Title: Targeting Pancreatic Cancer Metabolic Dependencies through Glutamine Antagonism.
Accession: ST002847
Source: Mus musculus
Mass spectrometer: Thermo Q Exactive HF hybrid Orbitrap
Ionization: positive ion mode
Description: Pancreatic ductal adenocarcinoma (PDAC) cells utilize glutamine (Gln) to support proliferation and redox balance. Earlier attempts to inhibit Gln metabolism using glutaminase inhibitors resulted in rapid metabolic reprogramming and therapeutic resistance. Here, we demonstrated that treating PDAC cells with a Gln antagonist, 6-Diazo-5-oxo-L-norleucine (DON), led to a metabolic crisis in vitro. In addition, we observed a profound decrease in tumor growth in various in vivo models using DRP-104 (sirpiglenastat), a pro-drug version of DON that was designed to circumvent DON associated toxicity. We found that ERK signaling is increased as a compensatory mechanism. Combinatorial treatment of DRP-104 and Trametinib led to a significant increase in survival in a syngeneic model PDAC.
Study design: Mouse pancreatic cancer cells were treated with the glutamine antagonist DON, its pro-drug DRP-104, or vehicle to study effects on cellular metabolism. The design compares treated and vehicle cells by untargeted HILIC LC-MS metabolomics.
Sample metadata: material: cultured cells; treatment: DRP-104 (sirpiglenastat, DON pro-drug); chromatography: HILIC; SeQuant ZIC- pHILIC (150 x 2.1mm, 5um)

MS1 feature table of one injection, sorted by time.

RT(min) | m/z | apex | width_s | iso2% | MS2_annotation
10.88 | 121.8959 | 6.5e5 | 9 | - |
10.88 | 78.0382 | 4.7e5 | 6 | - |
10.88 | 446.1577 | 3.7e5 | 14 | - |
10.90 | 104.1073 | 2.0e7 | 15 | - |
10.90 | 184.0731 | 5.5e6 | 15 | - |
10.90 | 124.9997 | 2.3e6 | 7 | - |
10.90 | 121.9181 | 8.9e5 | 9 | - |
10.90 | 98.9844 | 7.6e5 | 15 | - |
10.90 | 86.0969 | 7.5e5 | 17 | - |
10.90 | 258.2586 | 6.4e5 | 8 | - |
10.90 | 78.0161 | 5.8e5 | 9 | - |
10.90 | 78.0276 | 5.3e5 | 9 | - |
10.90 | 78.0393 | 4.3e5 | 8 | - |
10.90 | 487.6792 | 4.2e5 | 12 | - |
10.90 | 78.0504 | 3.2e5 | 8 | - |
10.93 | 258.1098 | 7.3e8 | 14 | 1 |
10.93 | 362.0826 | 2.9e6 | 18 | 4 |
10.93 | 262.1025 | 9.5e5 | 12 | - |
10.93 | 113.1075 | 8.3e5 | 21 | - |
10.93 | 132.0486 | 8.2e5 | 10 | - |
10.93 | 121.9192 | 8.0e5 | 9 | - |
10.93 | 361.0859 | 6.9e5 | 17 | - |
10.93 | 121.9408 | 6.0e5 | 6 | - |
10.93 | 132.1311 | 4.2e5 | 11 | - |
10.93 | 256.8477 | 3.9e5 | 7 | - |
10.93 | 259.3808 | 3.7e5 | 7 | - |
10.93 | 261.6045 | 3.1e5 | 11 | - |
10.95 | 336.0864 | 5.3e6 | 16 | - |
10.95 | 132.1038 | 2.1e6 | 14 | - |
10.95 | 515.2112 | 2.0e6 | 9 | - | C16H41N2O12P2+
10.95 | 102.1280 | 1.8e6 | 12 | 6 |
10.95 | 121.8980 | 7.5e5 | 12 | - |
10.95 | 469.1959 | 7.3e5 | 9 | - |
10.95 | 78.0171 | 6.8e5 | 10 | - |
10.95 | 121.9422 | 6.1e5 | 9 | - |
10.95 | 537.1933 | 3.9e5 | 9 | - |
10.95 | 78.0294 | 3.4e5 | 8 | - |
10.95 | 132.4356 | 3.1e5 | 18 | - |
10.98 | 280.0913 | 5.0e6 | 9 | - | C8H20NO6P [M+Na]+
10.98 | 343.1636 | 1.9e6 | 10 | - |
10.98 | 389.1779 | 1.8e6 | 8 | - |
10.98 | 121.9206 | 9.3e5 | 6 | - |
10.98 | 296.0650 | 5.8e5 | 10 | - |
10.98 | 78.0286 | 5.7e5 | 9 | - |
10.98 | 132.4069 | 4.6e5 | 12 | - |
10.98 | 257.2122 | 3.9e5 | 6 | - |
10.98 | 78.0398 | 3.9e5 | 10 | - |
10.98 | 259.0125 | 3.4e5 | 15 | - |
10.98 | 132.0604 | 3.3e5 | 11 | - |
10.98 | 121.8965 | 3.1e5 | 9 | - |
11.00 | 132.1052 | 1.5e6 | 4 | - |
11.00 | 132.0216 | 7.3e5 | 11 | - |
11.00 | 131.7180 | 6.8e5 | 8 | - |
11.00 | 78.0403 | 6.5e5 | 7 | - |
11.00 | 258.1872 | 5.8e5 | 7 | - |
11.00 | 263.1453 | 5.4e5 | 10 | - |
11.00 | 131.7478 | 4.9e5 | 12 | - |
11.03 | 132.0767 | 6.5e8 | 14 | - |
11.03 | 133.0738 | 7.7e6 | 12 | - |
11.03 | 74.0607 | 5.6e6 | 15 | - |
11.03 | 114.0664 | 3.8e6 | 14 | - |
11.03 | 78.0410 | 7.1e5 | 10 | - |
11.03 | 121.9430 | 6.2e5 | 7 | - |
11.03 | 78.0180 | 6.2e5 | 12 | - |
11.03 | 107.0656 | 5.5e5 | 14 | - |
11.03 | 78.0298 | 4.8e5 | 10 | - |
11.03 | 132.5409 | 3.6e5 | 8 | - |
11.03 | 487.6885 | 3.3e5 | 14 | - |
11.05 | 120.0656 | 3.0e7 | 17 | - |
11.05 | 156.0766 | 2.4e7 | 25 | - |
11.05 | 102.0553 | 6.6e6 | 15 | - |
11.05 | 125.0760 | 3.1e6 | 12 | - |
11.05 | 121.9216 | 6.8e5 | 7 | - |
11.05 | 121.9439 | 5.3e5 | 10 | - |
11.05 | 332.5605 | 5.1e5 | 13 | - |
11.05 | 164.0910 | 4.2e5 | 24 | - |
11.07 | 110.0715 | 6.5e6 | 25 | - |
11.07 | 132.0499 | 1.9e6 | 5 | - |
11.07 | 132.1046 | 1.6e6 | 11 | - |
11.07 | 78.0678 | 5.9e5 | 14 | - |
11.07 | 78.0182 | 4.7e5 | 11 | - |
11.07 | 121.9227 | 4.5e5 | 5 | - |
11.07 | 78.0412 | 3.1e5 | 8 | - |
11.09 | 165.0878 | 3.8e7 | 25 | - |
11.09 | 118.0793 | 8.9e6 | 24 | - |
11.09 | 121.8993 | 4.5e5 | 11 | - |
11.09 | 78.0415 | 3.6e5 | 5 | - |
11.11 | 348.0695 | 1.1e7 | 13 | 1 |
11.11 | 164.0847 | 1.1e6 | 24 | - |
11.11 | 157.0801 | 1.0e6 | 27 | - |
11.11 | 136.0617 | 6.9e5 | 13 | - |
11.11 | 559.1562 | 6.2e5 | 13 | - |
11.11 | 664.1140 | 5.0e5 | 13 | - |
11.11 | 132.1321 | 4.6e5 | 8 | - |
11.11 | 89.0684 | 3.7e5 | 21 | - |
11.13 | 129.0659 | 1.1e7 | 13 | - |
11.13 | 83.0610 | 1.3e6 | 14 | - |
11.13 | 370.0508 | 4.3e5 | 13 | - |
11.16 | 123.0554 | 4.9e5 | 29 | - |
11.16 | 243.0428 | 4.6e5 | 11 | - |
